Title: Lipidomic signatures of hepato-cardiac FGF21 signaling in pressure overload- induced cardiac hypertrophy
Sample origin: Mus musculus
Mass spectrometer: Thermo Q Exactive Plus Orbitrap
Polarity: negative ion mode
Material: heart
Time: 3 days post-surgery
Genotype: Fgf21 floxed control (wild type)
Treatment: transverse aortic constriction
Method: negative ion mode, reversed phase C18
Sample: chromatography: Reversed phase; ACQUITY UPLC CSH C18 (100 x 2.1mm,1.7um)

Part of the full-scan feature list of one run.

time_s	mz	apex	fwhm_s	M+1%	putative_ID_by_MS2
382	159.9743	8.5e5	7	6
382	937.4541	3.8e5	5	53
382	530.2706	3.7e5	5	-
382	862.4342	3.0e5	5	52
384	514.2756	2.1e6	5	35
384	763.5117	8.9e5	8	29
384	744.4978	8.6e5	8	-
384	733.5029	4.6e5	8	42	PG 33:1, C39H75O10P [M-H]-
384	156.9797	3.9e5	7	-
384	802.5394	3.7e5	6	60
385	747.5664	9.1e6	7	39
385	964.5375	3.7e5	19	-
388	850.5608	2.1e8	10	52
388	854.5722	1.0e6	10	18
388	904.5124	4.0e5	7	33
389	790.5404	1.4e6	11	-	C45H77NO8P-
389	840.5335	5.3e5	9	41
390	852.5665	3.3e7	10	19
391	738.5085	5.3e6	9	43	PE 36:4, C41H74NO8P [M-H]-
391	790.5250	3.9e5	5	-
391	791.5443	7.0e5	12	37
392	770.5135	2.9e7	7	49
392	804.5191	2.1e6	13	54
392	965.5413	3.2e5	16	-
395	999.4909	5.1e5	26	-
395	919.4425	4.9e5	8	64
396	750.5295	1.4e6	11	47	PC 30:0, C38H76NO8P [M+HCOO]-
397	909.5506	4.7e6	8	55	PI 40:6, C49H83O13P [M-H]-
399	830.5353	6.0e5	11	50
399	814.5611	3.2e5	17	-	PC 35:3, C43H80NO8P [M+HCOO]-
402	744.4982	4.1e5	9	-
403	876.5768	1.6e7	11	55	PC 40:7, C48H82NO8P [M+HCOO]-
407	773.5822	1.1e6	9	45	SM 36:2;O2, C41H81N2O6P [M+HCOO]-
408	342.8556	4.6e5	12	-
408	341.8578	3.2e5	13	-
410	186.1025	5.1e5	26	-
411	776.5452	2.8e6	10	43
411	200.8579	1.2e6	7	-
411	732.4981	8.1e5	8	41
411	258.9007	4.2e5	6	-
412	201.8581	2.9e5	7	-
413	937.4540	3.1e5	6	51
415	911.4375	8.4e5	11	52
415	834.5297	1.9e7	11	53	PS 40:6, C46H78NO10P [M-H]-
416	892.5351	1.5e6	12	54
419	759.5192	4.8e5	9	41
419	860.4394	3.7e5	10	-
419	902.5915	3.5e5	10	77
420	766.5386	4.2e5	6	-
420	762.5086	1.6e8	9	47	PE 38:6, C43H74NO8P [M-H]-
420	826.5611	4.9e7	10	52
420	862.4334	7.7e6	10	61
424	746.5138	7.0e5	9	-
426	885.5502	6.2e7	8	53
427	720.4978	1.1e6	9	-
427	985.4756	8.1e5	6	61
428	821.5343	4.6e5	10	61
430	852.5762	1.8e7	11	51	PC 38:5, C46H82NO8P [M+HCOO]-
431	749.5818	1.0e6	7	48	SM 34:0;O2, C39H81N2O6P [M+HCOO]-
432	911.5661	2.1e6	7	49
433	937.4532	6.0e5	13	-
433	888.4493	6.5e6	7	53
433	864.5763	1.0e6	8	44	PC 39:6, C47H82NO8P [M+HCOO]-
433	886.4552	4.7e5	7	37
434	772.5292	5.9e5	8	47
435	788.5245	1.1e8	9	50	PE 40:7, C45H76NO8P [M-H]-
435	938.4558	3.0e5	13	48
435	721.5021	6.9e5	16	41	PG 32:0, C38H75O10P [M-H]-
438	834.5660	2.6e7	9	52
438	837.5748	7.8e5	9	18
438	818.5349	3.3e5	10	-
439	742.5405	6.6e5	9	48
439	802.5611	7.9e7	10	48
439	878.5923	7.2e5	12	59	PC 40:6, C48H84NO8P [M+HCOO]-
441	748.5219	1.7e7	11	-
441	861.5502	7.2e6	9	51
443	747.5192	4.1e7	11	-	PG 34:1, C40H77O10P [M-H]-
443	749.5247	4.5e6	11	18
444	847.4438	6.5e5	10	57
444	951.4900	3.4e5	14	-
447	810.5296	1.2e6	13	53
447	722.5138	8.1e5	9	39
448	761.5818	6.1e5	9	45
449	752.5496	4.8e5	10	39
451	864.5766	5.6e6	11	54	PC 39:6, C47H82NO8P [M+HCOO]-
451	814.5402	1.3e6	8	48	PE 42:8, C47H78NO8P [M-H]-
453	828.5772	2.7e7	13	50
453	738.5091	1.6e7	9	42
453	860.5817	3.0e6	12	53	C49H83NO9P-
453	836.5453	6.0e5	15	52
453	887.4374	4.6e5	10	57
454	838.4335	3.6e5	7	56
458	848.5452	2.7e6	12	50
459	764.5442	9.0e5	7	44
459	193.9256	3.5e5	39	-
462	836.5816	1.2e7	11	50
465	786.5297	9.0e5	20	46	PS 36:2, C42H78NO10P [M-H]-
465	913.4536	8.2e5	10	48
467	764.5247	2.0e7	12	48	PE 38:5, C43H76NO8P [M-H]-
467	776.5240	1.1e6	11	46	PE 39:6, C44H76NO8P [M-H]-
469	864.4501	4.7e5	11	59
470	878.5925	8.0e5	10	51	PC 40:6, C48H84NO8P [M+HCOO]-
472	862.5973	1.4e6	11	53
473	852.5765	3.6e6	12	51	PC 38:5, C46H82NO8P [M+HCOO]-
473	895.4426	1.1e6	17	54
474	714.5087	9.7e6	10	43
474	790.5610	5.9e5	19	-
474	814.4336	6.5e5	8	59
475	790.5399	1.8e6	11	50	PE 40:6, C45H78NO8P [M-H]-
476	1462.0281	4.3e5	8	101
477	810.5660	2.8e6	11	46
477	894.4446	4.3e5	15	-
477	791.5644	3.2e5	13	-
478	887.5661	3.6e6	7	50	PI 38:3, C47H85O13P [M-H]-
479	746.5142	1.6e8	10	48
479	846.4386	1.6e7	10	57
479	1494.0326	2.5e6	7	91
479	844.4441	7.8e5	10	53
481	174.9548	4.5e5	4	-
486	776.5240	1.1e7	9	48	PE 39:6, C44H76NO8P [M-H]-
486	876.4494	6.6e5	8	62
489	740.5247	8.3e6	9	43	PE 36:3, C41H76NO8P [M-H]-
489	840.5764	1.2e6	12	53
490	840.4493	5.1e5	10	60
492	870.4602	2.9e5	9	59
492	772.5297	6.4e7	11	52	C45H75NO7P-
492	872.4545	6.0e6	9	58
492	899.5663	5.4e5	9	50	PI 39:4, C48H85O13P [M-H]-
494	824.5455	9.0e5	11	50
495	920.4605	3.7e5	14	-
496	921.4586	1.4e6	13	51
496	802.5401	5.3e5	11	56	C46H77NO8P-
498	866.5926	4.0e5	12	53	C48H85NO10P-
500	174.9549	5.1e5	36	-
500	193.9257	3.7e5	41	-
501	215.8453	3.1e5	16	-
502	836.5465	3.4e5	17	-
503	198.8635	3.3e5	19	-
503	748.5298	3.9e6	10	49
504	786.5664	2.4e6	13	47	C43H81NO9P-
504	186.1026	5.1e5	36	-
504	812.5464	4.0e5	17	-
505	764.5248	5.0e6	16	46	PE 38:5, C43H76NO8P [M-H]-
505	200.8579	2.7e6	24	-
505	258.9008	9.0e5	19	-
505	201.8581	6.2e5	18	-
505	812.5823	1.0e6	16	52	C44H82NO7P [M+HCOO]-
507	342.8557	4.9e5	16	-
511	816.5773	3.1e6	9	49
511	838.5978	2.4e6	10	52
511	848.5820	6.3e5	9	57
512	798.5452	4.6e5	12	-	C47H78NO7P [M-H]-
513	774.5459	1.1e6	13	48
516	1027.5225	4.3e5	23	-
516	871.4442	3.9e5	10	-
517	854.5927	9.0e5	9	58	PC 38:4, C46H84NO8P [M+HCOO]-
519	775.5975	3.4e6	11	46
519	870.4461	3.0e5	5	-
520	722.5137	1.7e7	9	44	C41H74NO7P [M-H]-
521	878.5924	1.4e8	11	55
521	818.5715	9.0e5	10	-	C47H82NO8P [M-H]-
521	832.5509	8.4e5	12	47
521	789.5856	3.5e5	13	-
521	868.5645	3.0e5	13	-
523	819.5746	5.1e5	10	47
524	788.5814	6.9e5	14	-
525	790.5397	3.2e6	9	-
525	792.5458	4.4e5	9	21
525	751.5385	3.5e5	10	-
527	752.5239	1.6e6	9	47
528	748.5293	1.6e7	10	49	C43H76NO7P [M-H]-
528	791.5430	1.6e6	10	-
528	848.4545	3.5e5	7	52
529	766.5397	3.9e5	10	54
529	904.6083	9.3e5	12	54
530	760.5292	1.2e6	12	52
530	897.4581	4.9e5	12	53
531	174.9548	4.2e5	12	-
531	778.5614	2.4e7	13	-
531	781.5699	5.0e5	13	19
533	779.5645	1.1e7	13	23
538	186.1026	4.7e5	39	-
538	193.9257	3.6e5	42	-
542	774.5453	2.5e6	12	53	C45H78NO7P [M-H]-
542	174.9549	4.6e5	12	-
547	698.5138	5.7e6	10	43	C39H74NO7P [M-H]-
547	801.6142	3.0e6	10	45
548	847.4421	3.4e5	9	41
548	804.5773	5.3e7	17	49
548	953.5063	4.6e5	19	60
549	728.5245	5.3e5	11	-
549	744.5566	4.0e5	15	45
549	918.5546	3.0e5	17	51
553	174.9549	4.8e5	9	-
554	760.5295	4.6e6	10	49	C44H76NO7P [M-H]-
554	750.5452	9.6e5	10	51
555	582.5109	1.8e6	9	40
555	159.9743	3.8e5	3	-
555	696.4884	2.9e5	7	50
558	174.9549	4.5e5	14	-
